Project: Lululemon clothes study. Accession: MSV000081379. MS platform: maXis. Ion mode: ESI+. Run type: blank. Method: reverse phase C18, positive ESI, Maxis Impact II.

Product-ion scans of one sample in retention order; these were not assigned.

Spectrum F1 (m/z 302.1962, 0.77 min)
mz <- c(302.197, 102.091, 226.041, 300.181, 275.076, 169.050, 157.082, 171.061, 267.203, 187.027, 203.041, 267.076, 211.843, 300.123)
rel_int <- c(100, 41, 29, 29, 28, 23, 22, 22, 22, 20, 20, 15, 15, 15)

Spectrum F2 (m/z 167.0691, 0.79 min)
mz <- c(167.069, 132.047, 115.050, 139.062, 81.072, 107.086, 77.058, 124.945, 158.016)
rel_int <- c(100, 24, 22, 20, 18, 18, 16, 16, 15)

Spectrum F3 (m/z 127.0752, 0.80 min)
mz <- c(127.073, 99.079, 99.045, 85.069, 81.067, 83.050, 111.965, 99.006)
rel_int <- c(100, 34, 31, 29, 25, 22, 18, 17)

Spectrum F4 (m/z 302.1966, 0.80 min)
mz <- c(302.194, 102.089, 113.055, 128.106, 123.078, 123.118, 241.151, 286.165, 265.030, 137.050, 202.105, 224.108, 257.143, 216.096)
rel_int <- c(100, 48, 28, 24, 22, 22, 21, 21, 20, 19, 19, 18, 18, 17)

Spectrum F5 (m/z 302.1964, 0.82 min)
mz <- c(302.194, 123.117, 102.093, 257.095, 267.141, 151.042, 221.122, 258.019, 171.074, 287.078, 221.051, 157.083, 207.079, 246.022)
rel_int <- c(100, 27, 21, 21, 20, 20, 19, 18, 17, 16, 15, 14, 14, 14)

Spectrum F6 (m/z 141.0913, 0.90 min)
mz <- c(141.093, 97.066, 113.097, 99.027, 95.086, 123.083, 107.074, 111.039, 125.081, 123.038, 113.063, 124.030)
rel_int <- c(100, 31, 22, 21, 20, 20, 18, 15, 14, 13, 12, 11)

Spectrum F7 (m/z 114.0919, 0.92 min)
mz <- c(114.091, 113.026, 113.058, 113.976)
rel_int <- c(100, 11, 11, 9)

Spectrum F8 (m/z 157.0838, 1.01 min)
mz <- c(157.086, 140.074, 99.083, 139.074, 97.063, 113.089, 125.057, 113.059)
rel_int <- c(100, 40, 31, 29, 23, 21, 19, 10)

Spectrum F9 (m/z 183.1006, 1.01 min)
mz <- c(183.098, 159.965, 125.066, 88.934, 95.084, 123.085, 148.974, 165.098, 113.967, 165.046, 125.092, 153.051, 167.141, 177.980)
rel_int <- c(100, 48, 32, 23, 22, 22, 18, 18, 17, 17, 16, 15, 15, 15)

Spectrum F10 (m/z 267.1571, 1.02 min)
mz <- c(267.156, 207.096, 265.149, 205.094, 231.023, 235.987, 182.092, 191.115, 155.070, 249.149, 251.158, 197.114, 171.033, 181.100)
rel_int <- c(100, 13, 12, 12, 12, 12, 11, 11, 11, 11, 10, 10, 9, 9)

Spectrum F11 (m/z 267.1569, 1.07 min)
mz <- c(267.157, 209.078, 149.042, 157.086, 243.004, 153.039, 149.067, 165.072, 265.101, 177.054, 208.074, 153.071, 230.113, 265.145)
rel_int <- c(100, 20, 17, 17, 17, 16, 16, 16, 16, 15, 14, 13, 12, 12)

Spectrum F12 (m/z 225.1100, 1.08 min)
mz <- c(225.112, 109.105, 137.097, 135.075, 143.102, 123.083, 121.098, 139.074, 184.996, 167.066, 183.106, 99.041, 178.087, 127.112)
rel_int <- c(100, 40, 31, 29, 29, 28, 27, 27, 25, 24, 23, 22, 22, 21)

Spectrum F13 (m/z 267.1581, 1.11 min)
mz <- c(231.141, 214.128, 251.206, 165.992, 115.112, 115.076, 133.088, 179.109, 232.847, 233.160, 249.153, 265.153, 83.035, 173.094)
rel_int <- c(100, 97, 86, 81, 73, 70, 68, 62, 62, 62, 62, 62, 57, 57)

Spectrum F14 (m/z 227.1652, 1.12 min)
mz <- c(211.097, 209.152, 149.058, 95.049, 127.114, 227.162, 100.051, 105.080, 209.078, 123.116, 208.140, 119.090, 177.986, 183.013)
rel_int <- c(100, 92, 85, 42, 37, 34, 33, 33, 32, 27, 27, 26, 26, 26)

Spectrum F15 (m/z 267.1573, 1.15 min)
mz <- c(267.154, 95.051, 189.089, 246.024, 213.041, 204.134, 251.168, 228.033, 238.930, 265.136, 249.152, 207.101, 152.015)
rel_int <- c(100, 34, 28, 23, 21, 20, 20, 18, 18, 15, 14, 11, 5)

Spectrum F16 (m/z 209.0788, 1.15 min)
mz <- c(149.062, 209.079, 149.154, 162.084, 109.063, 145.096, 153.090, 127.076, 205.149, 105.033, 106.075, 151.108, 205.991, 153.125)
rel_int <- c(100, 67, 32, 30, 25, 25, 25, 24, 24, 22, 22, 20, 19, 18)

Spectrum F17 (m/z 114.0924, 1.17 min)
mz <- c(114.092, 113.059, 113.055)
rel_int <- c(100, 19, 17)

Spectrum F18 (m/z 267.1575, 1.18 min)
mz <- c(267.158, 251.165, 245.129, 231.141, 181.116, 221.012, 86.110, 136.072, 231.114, 191.016, 250.146, 248.929, 251.187, 183.015)
rel_int <- c(100, 41, 33, 29, 27, 27, 25, 25, 25, 24, 24, 23, 23, 22)

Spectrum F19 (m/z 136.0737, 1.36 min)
mz <- c(136.073, 95.094)
rel_int <- c(100, 17)

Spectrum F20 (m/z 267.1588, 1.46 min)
mz <- c(267.156, 231.026, 159.129, 249.140, 251.181, 166.055, 249.170, 248.074, 251.019, 153.053, 250.145, 97.061, 241.141)
rel_int <- c(100, 20, 17, 17, 17, 15, 14, 13, 13, 12, 11, 10, 3)

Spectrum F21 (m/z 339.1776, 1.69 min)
mz <- c(181.086, 337.113, 183.103, 262.078, 199.036, 231.123, 225.111, 165.092, 136.063, 158.121, 182.098, 337.203, 319.066, 180.936)
rel_int <- c(100, 29, 27, 26, 25, 25, 19, 19, 17, 17, 16, 16, 15, 14)

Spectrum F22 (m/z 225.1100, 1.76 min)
mz <- c(225.109, 99.043, 191.138, 97.062, 149.054, 143.107, 179.069, 187.038, 133.101, 114.093, 159.969, 203.089, 208.129, 168.113)
rel_int <- c(100, 35, 28, 27, 27, 25, 23, 23, 22, 21, 21, 21, 21, 21)

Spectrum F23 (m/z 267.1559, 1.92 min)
mz <- c(267.156, 258.136, 183.109, 189.102, 237.033, 238.929, 173.099, 191.068, 171.118, 167.104, 178.089, 249.230, 213.105, 239.157)
rel_int <- c(100, 31, 27, 26, 25, 22, 20, 20, 18, 17, 17, 17, 17, 15)

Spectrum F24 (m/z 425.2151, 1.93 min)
mz <- c(225.110, 291.087, 223.091, 139.037, 123.047, 292.100, 293.094, 223.181, 226.109, 227.114, 93.071, 140.043, 165.051, 253.105)
rel_int <- c(100, 86, 57, 25, 25, 14, 14, 13, 11, 10, 9, 9, 9, 9)

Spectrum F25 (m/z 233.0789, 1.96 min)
mz <- c(233.078, 217.142, 215.086, 213.932, 215.000, 95.020, 173.078, 215.988, 154.967, 102.037, 216.799)
rel_int <- c(100, 50, 24, 23, 19, 17, 16, 15, 13, 12, 8)

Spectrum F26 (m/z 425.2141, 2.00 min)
mz <- c(291.087, 223.095, 225.110, 123.046, 139.038, 165.053, 292.091, 227.089, 140.043, 258.134, 147.044, 293.091, 251.124, 253.056)
rel_int <- c(100, 55, 38, 37, 36, 31, 25, 14, 11, 10, 10, 10, 8, 8)

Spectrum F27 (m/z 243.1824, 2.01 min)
mz <- c(102.091, 243.184, 123.117, 81.072, 165.072, 189.130, 103.094, 177.121, 221.048, 105.078, 123.038, 171.121, 227.123, 101.910)
rel_int <- c(100, 75, 50, 38, 34, 30, 27, 27, 27, 26, 26, 26, 25, 24)

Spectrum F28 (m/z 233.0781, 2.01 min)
mz <- c(233.078, 100.085, 123.085, 216.046, 196.142, 179.103, 197.120, 214.069, 213.021, 165.054, 181.159, 216.116, 125.106, 189.034)
rel_int <- c(100, 13, 12, 12, 12, 11, 11, 11, 11, 10, 9, 9, 9, 9)

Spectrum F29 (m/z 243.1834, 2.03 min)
mz <- c(243.183, 102.092, 123.117, 128.106, 143.111, 184.165, 225.117, 84.082, 101.021, 124.136, 123.144, 95.086, 102.036, 107.087)
rel_int <- c(100, 55, 14, 4, 4, 3, 2, 2, 2, 2, 2, 2, 2, 2)

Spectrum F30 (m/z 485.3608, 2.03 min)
mz <- c(485.361, 283.151, 285.144, 102.093, 195.075, 197.077, 339.100, 184.170, 172.133, 291.071, 91.055, 139.038, 302.198, 261.110)
rel_int <- c(100, 34, 15, 15, 14, 14, 11, 11, 10, 10, 9, 9, 9, 9)

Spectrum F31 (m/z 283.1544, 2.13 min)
mz <- c(145.043, 137.064, 189.105, 238.988, 261.063, 167.074, 133.088, 249.186, 89.056, 221.012, 245.032, 177.006, 267.154, 219.124)
rel_int <- c(100, 97, 94, 92, 89, 83, 78, 78, 75, 75, 72, 69, 69, 67)

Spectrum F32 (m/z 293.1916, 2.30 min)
mz <- c(202.107, 293.192, 123.118, 193.136, 100.049, 166.040, 103.095, 87.047, 124.118, 125.085, 203.094, 276.127, 274.082, 275.100)
rel_int <- c(100, 84, 58, 43, 19, 19, 19, 18, 17, 17, 17, 17, 17, 17)

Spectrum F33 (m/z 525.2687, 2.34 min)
mz <- c(251.126, 337.101, 419.215, 413.190, 283.152, 176.109, 197.083, 361.150, 265.101, 347.147, 195.104, 229.144, 346.104, 295.148)
rel_int <- c(100, 34, 32, 26, 23, 23, 23, 23, 21, 21, 20, 20, 20, 20)

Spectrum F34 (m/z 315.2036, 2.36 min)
mz <- c(315.201, 149.061, 193.133, 102.089, 279.127, 125.095, 86.095, 121.054, 123.120, 299.116, 175.141, 245.088, 246.134, 140.079)
rel_int <- c(100, 34, 20, 17, 17, 17, 16, 16, 16, 16, 16, 16, 16, 15)

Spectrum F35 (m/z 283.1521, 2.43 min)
mz <- c(283.150, 265.141, 259.026, 207.088, 99.049, 281.137, 121.061, 153.093, 183.034, 173.136, 213.111, 137.094, 197.122, 209.118)
rel_int <- c(100, 46, 30, 29, 24, 22, 21, 21, 21, 20, 20, 19, 17, 17)

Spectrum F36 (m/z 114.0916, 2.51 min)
mz <- c(114.091, 114.118, 113.061, 113.021)
rel_int <- c(100, 27, 11, 9)

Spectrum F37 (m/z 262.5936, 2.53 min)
mz <- c(227.074, 95.084, 205.055, 133.115, 251.094, 127.077, 159.116, 167.074, 161.092, 176.979, 178.078, 210.162, 98.972, 151.108)
rel_int <- c(100, 86, 62, 59, 57, 56, 56, 54, 52, 52, 52, 52, 51, 51)

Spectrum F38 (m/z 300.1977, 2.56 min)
mz <- c(300.201, 202.107, 102.091, 245.117, 173.096, 99.044, 149.057, 283.120, 128.108, 263.126, 216.121, 285.138, 169.067, 193.141)
rel_int <- c(100, 89, 87, 57, 52, 39, 38, 37, 35, 35, 34, 34, 33, 30)

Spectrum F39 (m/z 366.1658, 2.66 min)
mz <- c(234.123, 235.126, 364.140, 268.115, 221.080, 201.090, 366.165, 335.191, 123.080, 176.117, 255.131, 209.107, 211.133, 269.078)
rel_int <- c(100, 20, 14, 13, 10, 10, 10, 9, 9, 9, 9, 8, 8, 8)

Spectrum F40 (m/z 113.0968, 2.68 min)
mz <- c(113.099, 95.086, 85.065)
rel_int <- c(100, 59, 19)

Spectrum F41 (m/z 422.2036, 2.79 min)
mz <- c(290.161, 291.166, 422.197, 167.072, 245.133, 127.073, 243.084, 195.072, 195.111, 109.067, 197.044, 371.313, 139.038, 327.095)
rel_int <- c(100, 50, 45, 32, 27, 24, 23, 23, 23, 21, 20, 20, 19, 19)

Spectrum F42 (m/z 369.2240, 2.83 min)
mz <- c(369.225, 367.210, 349.204, 367.173, 333.876, 209.118, 155.100, 95.049, 165.093, 278.123, 159.114, 353.104, 209.087, 236.128)
rel_int <- c(100, 63, 41, 37, 31, 30, 29, 28, 28, 25, 25, 24, 22, 22)

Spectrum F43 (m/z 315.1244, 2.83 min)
mz <- c(279.136, 149.062, 297.152, 211.078, 238.093, 237.080, 283.151, 139.053, 223.113, 191.087, 251.140, 211.099, 267.091, 197.106)
rel_int <- c(100, 54, 50, 44, 34, 31, 29, 23, 23, 22, 22, 19, 19, 18)

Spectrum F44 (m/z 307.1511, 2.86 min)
mz <- c(307.150, 111.079, 251.123, 218.067, 124.090, 235.170, 123.118, 145.055, 95.088, 107.049, 176.078, 196.100, 189.135, 227.231)
rel_int <- c(100, 16, 14, 13, 13, 13, 13, 12, 11, 11, 11, 11, 11, 11)

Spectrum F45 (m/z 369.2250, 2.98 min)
mz <- c(367.204, 369.225, 239.129, 335.019, 186.115, 284.136, 165.095, 272.078, 102.093, 213.146, 176.088, 259.168, 167.140, 275.125)
rel_int <- c(100, 64, 39, 34, 30, 30, 29, 29, 27, 27, 25, 25, 25, 25)

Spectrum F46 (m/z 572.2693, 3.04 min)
mz <- c(423.205, 193.087, 167.069, 405.189, 313.108, 203.072, 424.203, 163.075, 351.177, 267.156, 406.195, 485.162, 106.046, 167.092)
rel_int <- c(100, 95, 78, 74, 46, 44, 44, 41, 40, 38, 37, 33, 30, 30)

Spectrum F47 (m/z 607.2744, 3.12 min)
mz <- c(265.107, 235.096, 417.176, 205.085, 307.150, 401.159, 217.084, 266.107, 173.059, 309.167, 415.166, 167.070, 223.097, 245.069)
rel_int <- c(100, 69, 61, 59, 59, 54, 49, 47, 45, 45, 45, 44, 41, 41)

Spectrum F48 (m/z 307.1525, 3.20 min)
mz <- c(307.148, 113.061, 305.133, 163.112, 223.119, 211.114, 109.068, 141.094, 171.119, 187.101, 123.118, 251.120, 269.199, 276.071)
rel_int <- c(100, 25, 21, 18, 18, 17, 16, 16, 15, 14, 14, 14, 14, 14)

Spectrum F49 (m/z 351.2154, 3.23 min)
mz <- c(351.211, 349.162, 107.048, 333.196, 183.117, 257.084, 335.217, 335.182, 183.096, 207.107, 251.164, 349.199, 95.088, 317.098)
rel_int <- c(100, 42, 28, 28, 26, 26, 26, 25, 25, 23, 23, 23, 22, 22)

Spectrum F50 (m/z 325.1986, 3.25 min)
mz <- c(325.199, 291.194, 295.133, 323.181, 307.186, 258.059, 148.049, 156.078, 131.096, 157.065, 114.091, 207.121, 289.171, 247.087)
rel_int <- c(100, 37, 26, 23, 18, 17, 15, 14, 14, 14, 13, 13, 13, 13)

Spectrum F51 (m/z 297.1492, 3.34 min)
mz <- c(279.136, 111.084, 211.082, 223.068, 279.196, 237.094, 280.143, 223.131, 117.075, 243.172, 153.068, 221.161, 145.105, 167.113)
rel_int <- c(100, 98, 72, 68, 63, 52, 52, 51, 48, 48, 40, 40, 39, 39)

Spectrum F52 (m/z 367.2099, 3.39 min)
mz <- c(367.209, 251.126, 365.196, 309.170, 349.198, 351.200, 183.102, 350.203, 95.047, 125.061, 321.669, 365.137, 181.124, 203.109)
rel_int <- c(100, 38, 23, 16, 11, 9, 8, 8, 7, 7, 7, 7, 6, 6)

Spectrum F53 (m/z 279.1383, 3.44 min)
mz <- c(279.139, 211.074, 225.089, 237.088, 233.102, 207.096, 225.060, 238.090, 251.108, 151.091, 167.174, 139.074, 163.044, 195.117)
rel_int <- c(100, 56, 34, 33, 31, 24, 24, 24, 22, 22, 22, 21, 20, 20)

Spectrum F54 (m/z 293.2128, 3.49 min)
mz <- c(277.109, 247.072, 119.081, 107.088, 101.061, 259.104, 277.147, 181.121, 212.147, 225.116, 86.069, 189.127, 161.099, 184.100)
rel_int <- c(100, 97, 89, 87, 84, 84, 84, 79, 79, 79, 76, 76, 74, 74)

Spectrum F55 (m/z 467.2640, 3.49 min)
mz <- c(467.259, 465.252, 239.127, 352.198, 238.105, 171.121, 87.045, 170.125, 217.109, 309.173, 383.223, 431.241, 153.095, 279.073)
rel_int <- c(100, 44, 32, 29, 22, 20, 20, 19, 19, 19, 19, 19, 19, 19)

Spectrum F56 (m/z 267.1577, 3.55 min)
mz <- c(267.154, 191.107, 209.115, 249.186, 127.075, 159.119, 107.089, 189.116, 193.076, 177.133, 187.018, 223.157, 233.151, 248.131)
rel_int <- c(100, 32, 30, 27, 22, 21, 20, 20, 20, 18, 18, 18, 18, 18)

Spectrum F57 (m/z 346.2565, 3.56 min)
mz <- c(346.261, 111.084, 293.208, 163.078, 95.090, 155.108, 233.070, 109.098, 293.161, 311.182, 125.056, 164.075, 165.137, 169.095)
rel_int <- c(100, 63, 61, 52, 42, 40, 39, 38, 38, 38, 37, 37, 35, 35)

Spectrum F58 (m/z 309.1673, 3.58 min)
mz <- c(309.166, 291.198, 292.195, 293.204, 93.069, 131.050, 95.086, 275.202, 127.073, 161.094, 184.097, 236.127, 247.092, 232.044)
rel_int <- c(100, 47, 34, 30, 29, 29, 28, 28, 24, 19, 19, 18, 18, 18)

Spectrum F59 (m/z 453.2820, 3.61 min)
mz <- c(453.278, 451.263, 433.255, 235.143, 172.131, 237.144, 235.094, 107.082, 264.187, 377.189, 221.193, 249.136, 411.240, 93.073)
rel_int <- c(100, 46, 21, 16, 12, 12, 11, 10, 10, 10, 10, 10, 10, 10)

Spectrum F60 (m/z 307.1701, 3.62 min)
mz <- c(107.050, 307.171, 111.080, 291.193, 187.112, 288.162, 115.073, 131.053, 137.089, 93.069, 183.099, 213.127, 248.068, 193.136)
rel_int <- c(100, 93, 38, 32, 31, 30, 28, 27, 24, 22, 22, 22, 22, 21)

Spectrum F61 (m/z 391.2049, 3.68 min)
mz <- c(391.207, 389.256, 258.131, 389.195, 245.141, 371.150, 287.155, 251.124, 373.195, 227.129, 211.104, 279.040, 373.265, 207.098)
rel_int <- c(100, 25, 25, 24, 24, 22, 19, 19, 19, 17, 17, 17, 17, 16)

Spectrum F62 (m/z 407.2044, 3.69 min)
mz <- c(407.202, 251.125, 293.131, 252.127, 249.108, 405.187, 338.096, 139.050, 257.117, 167.101, 241.160, 172.123, 385.687, 127.109)
rel_int <- c(100, 36, 16, 15, 13, 13, 11, 11, 11, 10, 10, 10, 10, 9)

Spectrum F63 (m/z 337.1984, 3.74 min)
mz <- c(337.199, 135.080, 245.119, 140.045, 322.190, 275.198, 105.074, 246.121, 249.101, 180.136, 204.131, 277.173, 335.143, 229.156)
rel_int <- c(100, 16, 16, 15, 15, 14, 14, 14, 14, 13, 13, 13, 13, 12)

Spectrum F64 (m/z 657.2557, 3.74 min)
mz <- c(181.049, 184.073, 343.101, 415.138, 629.216, 344.102, 235.097, 638.269, 433.142, 315.123, 247.100, 315.155, 233.078, 612.242)
rel_int <- c(100, 41, 35, 32, 25, 24, 21, 20, 20, 19, 19, 16, 15, 15)

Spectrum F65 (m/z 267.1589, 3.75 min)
mz <- c(267.155, 181.121, 131.087, 175.111, 201.022, 211.060, 249.148, 105.072, 115.033, 222.103, 221.083, 125.056, 157.095, 187.111)
rel_int <- c(100, 16, 15, 14, 14, 13, 13, 13, 13, 13, 12, 12, 12, 12)

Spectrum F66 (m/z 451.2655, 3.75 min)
mz <- c(451.266, 431.223, 449.248, 413.220, 335.231, 227.132, 245.137, 249.088, 337.191, 260.117, 267.157, 331.199, 235.106, 277.183)
rel_int <- c(100, 39, 33, 23, 22, 19, 18, 18, 18, 18, 17, 17, 17, 16)

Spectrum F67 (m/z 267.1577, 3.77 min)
mz <- c(191.098, 251.199, 168.102, 147.094, 171.119, 250.149, 189.092, 202.080, 213.126, 101.055, 147.118, 182.082, 119.049, 189.059)
rel_int <- c(100, 95, 89, 82, 82, 79, 76, 76, 76, 74, 74, 74, 71, 71)

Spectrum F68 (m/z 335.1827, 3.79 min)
mz <- c(335.182, 95.049, 108.088, 277.154, 333.168, 127.076, 181.121, 321.176, 327.142, 259.159, 319.163, 135.115, 233.153, 169.119)
rel_int <- c(100, 23, 16, 16, 16, 15, 14, 14, 14, 14, 14, 13, 13, 13)

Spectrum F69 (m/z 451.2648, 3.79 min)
mz <- c(451.266, 449.249, 431.229, 227.129, 293.171, 225.114, 99.044, 436.245, 257.079, 432.238, 167.069, 435.291, 191.113, 234.069)
rel_int <- c(100, 45, 33, 29, 15, 14, 14, 14, 13, 12, 12, 12, 11, 11)

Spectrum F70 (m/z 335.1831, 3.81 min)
mz <- c(335.182, 319.189, 271.106, 215.142, 333.192, 155.107, 234.105, 137.094, 237.078, 299.046, 279.033, 226.118, 140.111, 99.081)
rel_int <- c(100, 11, 10, 10, 10, 9, 9, 9, 9, 8, 8, 8, 8, 7)

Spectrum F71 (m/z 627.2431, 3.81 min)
mz <- c(209.078, 181.085, 191.070, 182.049, 179.087, 192.069, 210.083, 181.049, 308.190, 399.140, 263.095, 157.065, 625.352, 254.168)
rel_int <- c(100, 37, 33, 22, 22, 20, 18, 17, 16, 16, 16, 15, 15, 15)

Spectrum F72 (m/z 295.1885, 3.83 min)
mz <- c(209.119, 279.136, 181.135, 125.054, 135.116, 119.083, 199.075, 125.116, 163.112, 201.163, 137.087, 99.043, 210.122, 189.162)
rel_int <- c(100, 57, 40, 39, 39, 38, 36, 34, 34, 33, 32, 31, 31, 30)

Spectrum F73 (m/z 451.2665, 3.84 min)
mz <- c(451.266, 449.255, 137.059, 283.153, 433.259, 431.229, 415.171, 277.138, 435.264, 280.108, 213.105, 155.008, 449.209, 220.133)
rel_int <- c(100, 47, 39, 27, 26, 25, 23, 22, 22, 19, 18, 17, 17, 16)

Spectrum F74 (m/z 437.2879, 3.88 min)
mz <- c(437.288, 435.237, 435.265, 191.028, 401.267, 112.091, 145.105, 377.238, 266.182, 339.680, 235.064, 435.201, 336.224, 165.052)
rel_int <- c(100, 34, 17, 10, 10, 9, 9, 9, 8, 8, 8, 8, 8, 7)

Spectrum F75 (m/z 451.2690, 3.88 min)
mz <- c(451.266, 449.248, 251.161, 449.212, 252.166, 431.224, 231.120, 207.142, 182.050, 408.198, 309.130, 440.740, 276.157, 291.167)
rel_int <- c(100, 76, 74, 29, 18, 18, 16, 16, 16, 15, 14, 14, 14, 14)

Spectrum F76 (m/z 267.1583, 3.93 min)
mz <- c(251.164, 249.141, 183.107, 185.112, 191.103, 256.096, 233.156, 151.108, 209.151, 149.093, 153.088, 215.104, 117.056, 249.101)
rel_int <- c(100, 83, 81, 69, 69, 69, 67, 63, 63, 62, 60, 60, 56, 52)

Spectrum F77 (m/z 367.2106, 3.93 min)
mz <- c(367.208, 365.228, 365.192, 99.043, 275.155, 243.128, 335.114, 181.086, 187.079, 119.088, 127.102, 168.074, 109.101, 183.109)
rel_int <- c(100, 34, 28, 22, 21, 18, 14, 14, 14, 13, 13, 13, 12, 12)

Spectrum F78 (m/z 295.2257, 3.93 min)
mz <- c(149.129, 109.101, 293.178, 153.093, 201.170, 97.065, 217.156, 276.200, 151.067, 189.127, 251.161, 261.114, 210.123, 96.096)
rel_int <- c(100, 69, 67, 53, 51, 49, 49, 49, 47, 47, 47, 46, 44, 43)

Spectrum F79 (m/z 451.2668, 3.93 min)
mz <- c(451.266, 449.250, 285.201, 251.166, 265.178, 431.228, 209.115, 449.214, 431.254, 334.080, 125.054, 167.073, 215.087, 209.080)
rel_int <- c(100, 85, 30, 29, 29, 23, 23, 22, 21, 21, 20, 20, 20, 19)

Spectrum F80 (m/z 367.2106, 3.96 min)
mz <- c(367.212, 217.128, 349.203, 365.222, 157.111, 365.137, 279.170, 235.174, 95.051, 313.179, 277.230, 327.182, 365.287, 207.102)
rel_int <- c(100, 18, 13, 13, 12, 12, 11, 11, 10, 10, 10, 10, 10, 10)

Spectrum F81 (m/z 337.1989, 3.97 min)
mz <- c(337.199, 319.189, 267.172, 335.184, 131.048, 320.192, 167.071, 319.152, 335.225, 145.106, 175.062, 191.157, 252.138, 253.144)
rel_int <- c(100, 11, 11, 10, 9, 9, 8, 8, 8, 8, 8, 8, 8, 7)

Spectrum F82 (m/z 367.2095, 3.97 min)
mz <- c(367.209, 365.194, 365.227, 277.227, 351.217, 349.249, 191.077, 306.209, 307.187, 145.103, 235.125, 161.099, 117.088, 194.973)
rel_int <- c(100, 25, 23, 22, 22, 20, 19, 18, 18, 18, 18, 17, 17, 16)

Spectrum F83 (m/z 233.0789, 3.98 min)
mz <- c(233.079, 137.064, 217.113, 215.152, 95.086, 101.061, 199.093, 217.037, 151.111, 222.118, 205.080)
rel_int <- c(100, 30, 28, 26, 25, 25, 22, 21, 21, 20, 16)

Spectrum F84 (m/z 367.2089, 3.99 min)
mz <- c(367.209, 365.191, 365.161, 107.057, 141.087, 154.996, 105.072, 365.226, 107.084, 165.095, 249.079, 281.200, 139.074, 153.073)
rel_int <- c(100, 22, 20, 20, 19, 19, 18, 18, 17, 17, 17, 17, 16, 16)

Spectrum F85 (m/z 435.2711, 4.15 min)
mz <- c(435.273, 433.227, 401.222, 417.256, 433.257, 229.139, 135.080, 107.045, 125.095, 312.165, 143.103, 249.099, 181.085, 361.164)
rel_int <- c(100, 23, 19, 17, 16, 14, 13, 13, 13, 13, 12, 12, 12, 12)

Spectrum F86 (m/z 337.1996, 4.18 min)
mz <- c(337.199, 137.055, 191.138, 317.248, 113.028, 179.093, 160.115, 257.191, 151.111, 178.076, 253.182, 320.263, 233.172, 245.070)
rel_int <- c(100, 24, 23, 23, 22, 22, 21, 21, 21, 18, 18, 18, 18, 18)

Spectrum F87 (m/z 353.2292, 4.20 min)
mz <- c(353.233, 351.223, 191.077, 351.178, 223.107, 292.206, 337.194, 227.134, 149.171, 181.132, 346.215, 119.086, 211.159, 253.182)
rel_int <- c(100, 23, 18, 18, 17, 17, 17, 16, 14, 14, 14, 13, 13, 13)

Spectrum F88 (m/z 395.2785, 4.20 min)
mz <- c(175.040, 359.230, 127.112, 377.270, 99.043, 393.226, 327.081, 154.070, 359.257, 378.278, 395.277, 108.086, 266.149, 191.140)
rel_int <- c(100, 67, 61, 58, 56, 50, 47, 45, 44, 44, 42, 38, 38, 37)

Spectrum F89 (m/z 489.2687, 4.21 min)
mz <- c(227.127, 453.243, 245.140, 301.167, 283.156, 472.265, 457.234, 125.096, 471.266, 453.288, 435.243, 441.166, 297.129, 265.139)
rel_int <- c(100, 94, 91, 87, 86, 67, 66, 65, 63, 59, 58, 52, 51, 48)

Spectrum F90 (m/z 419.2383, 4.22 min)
mz <- c(419.240, 181.153, 385.212, 189.115, 417.207, 417.263, 179.100, 375.249, 215.103, 371.148, 165.092, 264.086, 235.164, 173.059)
rel_int <- c(100, 37, 31, 29, 29, 27, 25, 25, 24, 24, 24, 24, 22, 22)

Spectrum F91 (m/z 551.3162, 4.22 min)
mz <- c(551.316, 549.277, 549.305, 289.136, 163.115, 309.168, 335.186, 194.089, 549.374, 361.206, 493.281, 189.130, 253.087, 193.138)
rel_int <- c(100, 46, 36, 31, 27, 26, 25, 22, 22, 20, 20, 20, 20, 19)
